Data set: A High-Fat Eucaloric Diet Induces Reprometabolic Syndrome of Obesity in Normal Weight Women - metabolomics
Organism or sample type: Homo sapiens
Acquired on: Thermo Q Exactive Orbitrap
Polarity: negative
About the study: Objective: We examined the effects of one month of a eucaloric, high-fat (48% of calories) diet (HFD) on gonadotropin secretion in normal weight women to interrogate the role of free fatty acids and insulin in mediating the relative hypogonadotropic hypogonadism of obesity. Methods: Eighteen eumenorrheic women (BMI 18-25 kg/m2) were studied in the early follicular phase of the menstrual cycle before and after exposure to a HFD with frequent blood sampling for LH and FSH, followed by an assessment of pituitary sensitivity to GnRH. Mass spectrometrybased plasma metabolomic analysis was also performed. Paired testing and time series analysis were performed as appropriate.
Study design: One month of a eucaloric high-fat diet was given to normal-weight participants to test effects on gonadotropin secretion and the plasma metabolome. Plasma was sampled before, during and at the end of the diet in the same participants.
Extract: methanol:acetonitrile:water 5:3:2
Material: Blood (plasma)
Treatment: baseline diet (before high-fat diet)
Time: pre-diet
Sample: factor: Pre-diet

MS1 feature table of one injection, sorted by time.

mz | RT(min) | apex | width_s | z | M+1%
150.888 | 0.60 | 2.7e5 | 2 | - | -
181.036 | 0.60 | 2.7e5 | 1 | - | -
177.033 | 0.60 | 2.6e5 | 1 | - | -
98.965 | 0.60 | 2.5e5 | 2 | - | -
151.006 | 0.60 | 2.5e5 | 2 | - | -
73.028 | 0.60 | 2.1e5 | 3 | - | -
134.035 | 0.60 | 1.5e5 | 5 | - | -
143.045 | 0.60 | 1.4e5 | 4 | - | -
110.023 | 0.60 | 1.4e5 | 3 | - | -
118.898 | 0.60 | 1.3e5 | 2 | - | -
157.011 | 0.60 | 1.1e5 | 1 | - | -
234.976 | 0.60 | 1.1e5 | 1 | - | -
443.920 | 0.60 | 1.1e5 | 3 | - | -
127.014 | 0.60 | 1.1e5 | 5 | - | -
142.050 | 0.60 | 1.0e5 | 2 | - | -
152.886 | 0.60 | 9.9e4 | 1 | - | -
150.066 | 0.60 | 7.4e4 | 3 | - | -
220.960 | 0.60 | 7.3e4 | 2 | - | -
185.962 | 0.60 | 6.7e4 | 1 | - | -
142.025 | 0.60 | 5.3e4 | 2 | - | -
178.061 | 0.60 | 5.1e4 | 2 | - | -
94.003 | 0.60 | 4.9e4 | 1 | - | -
181.050 | 0.60 | 3.4e5 | 1 | - | -
321.966 | 0.60 | 2.9e5 | 3 | - | -
187.097 | 0.60 | 1.2e5 | 1 | - | -
323.963 | 0.60 | 1.1e5 | 2 | - | -
143.070 | 0.60 | 1.1e5 | 4 | - | -
144.011 | 0.60 | 8.1e4 | 1 | - | -
124.039 | 0.60 | 6.2e4 | 2 | - | -
318.015 | 0.60 | 6.0e4 | 5 | - | -
152.938 | 0.60 | 3.3e4 | 1 | - | -
172.957 | 0.61 | 3.5e5 | 2 | - | -
255.087 | 0.61 | 2.5e5 | 1 | - | -
194.905 | 0.61 | 1.7e5 | 2 | - | -
194.045 | 0.61 | 1.0e5 | 1 | - | -
630.992 | 0.61 | 4.7e4 | 2 | - | -
234.872 | 0.61 | 3.2e4 | 2 | - | -
100.984 | 0.62 | 7.1e4 | 1 | - | -
260.999 | 0.62 | 7.0e4 | 1 | - | -
244.998 | 0.62 | 6.3e4 | 2 | - | -
346.011 | 0.62 | 2.2e5 | 9 | 1 | 14
283.994 | 0.62 | 1.9e5 | 9 | - | -
156.894 | 0.62 | 1.4e5 | 54 | - | -
159.893 | 0.62 | 1.4e5 | 55 | - | -
383.967 | 0.62 | 9.2e4 | 3 | - | -
154.946 | 0.62 | 4.2e4 | 1 | - | -
237.871 | 0.62 | 4.0e4 | 1 | - | -
302.993 | 0.62 | 2.6e4 | 2 | - | -
526.013 | 0.62 | 2.3e4 | 1 | - | -
411.004 | 0.63 | 1.7e5 | 2 | - | -
243.039 | 0.63 | 1.5e5 | 2 | - | -
205.017 | 0.63 | 1.3e5 | 2 | - | -
181.965 | 0.63 | 1.1e5 | 1 | - | -
158.892 | 0.63 | 8.9e4 | 52 | - | -
230.992 | 0.63 | 7.2e4 | 2 | - | -
493.072 | 0.63 | 5.8e4 | 2 | - | -
274.141 | 0.63 | 5.2e4 | 2 | - | -
292.059 | 0.63 | 1.3e5 | 2 | - | -
146.058 | 0.64 | 2.9e5 | 2 | - | -
144.029 | 0.64 | 4.9e4 | 4 | - | -
153.030 | 0.64 | 3.5e4 | 4 | - | -
175.024 | 0.64 | 4.1e5 | 2 | - | -
323.110 | 0.64 | 4.0e5 | 1 | - | -
130.050 | 0.64 | 3.8e5 | 2 | - | -
167.043 | 0.64 | 3.7e5 | 3 | - | -
95.012 | 0.64 | 3.5e5 | 2 | - | -
213.017 | 0.64 | 3.5e5 | 2 | - | -
125.023 | 0.64 | 3.4e5 | 2 | - | -
72.992 | 0.64 | 3.4e5 | 2 | - | -
213.049 | 0.64 | 2.9e5 | 2 | - | -
193.035 | 0.64 | 2.9e5 | 1 | - | -
247.022 | 0.64 | 2.0e5 | 2 | - | -
304.000 | 0.64 | 2.0e5 | 7 | - | -
204.981 | 0.64 | 2.0e5 | 1 | - | -
299.098 | 0.64 | 1.9e5 | 2 | - | -
141.018 | 0.64 | 1.9e5 | 2 | - | -
357.104 | 0.64 | 1.8e5 | 2 | - | -
120.011 | 0.64 | 1.7e5 | 2 | - | -
307.115 | 0.64 | 1.6e5 | 2 | - | -
434.106 | 0.64 | 1.6e5 | 1 | - | -
310.115 | 0.64 | 1.5e5 | 1 | - | -
237.061 | 0.64 | 1.4e5 | 2 | - | -
347.107 | 0.64 | 1.4e5 | 1 | - | -
285.002 | 0.64 | 1.4e5 | 8 | - | -
300.076 | 0.64 | 1.4e5 | 1 | - | -
353.062 | 0.64 | 1.3e5 | 1 | 2 | 73
254.044 | 0.64 | 1.3e5 | 1 | - | -
395.096 | 0.64 | 1.2e5 | 1 | - | -
115.002 | 0.64 | 1.2e5 | 2 | - | -
159.077 | 0.64 | 1.1e5 | 1 | - | -
241.999 | 0.64 | 1.1e5 | 7 | - | -
271.067 | 0.64 | 1.0e5 | 2 | - | -
261.059 | 0.64 | 9.8e4 | 2 | - | -
330.086 | 0.64 | 9.8e4 | 1 | - | -
132.065 | 0.64 | 8.7e4 | 3 | - | -
218.067 | 0.64 | 8.7e4 | 2 | - | -
461.085 | 0.64 | 8.1e4 | 1 | - | -
488.035 | 0.64 | 7.7e4 | 2 | - | -
302.101 | 0.64 | 7.7e4 | 1 | - | -
79.956 | 0.64 | 7.6e4 | 2 | - | -
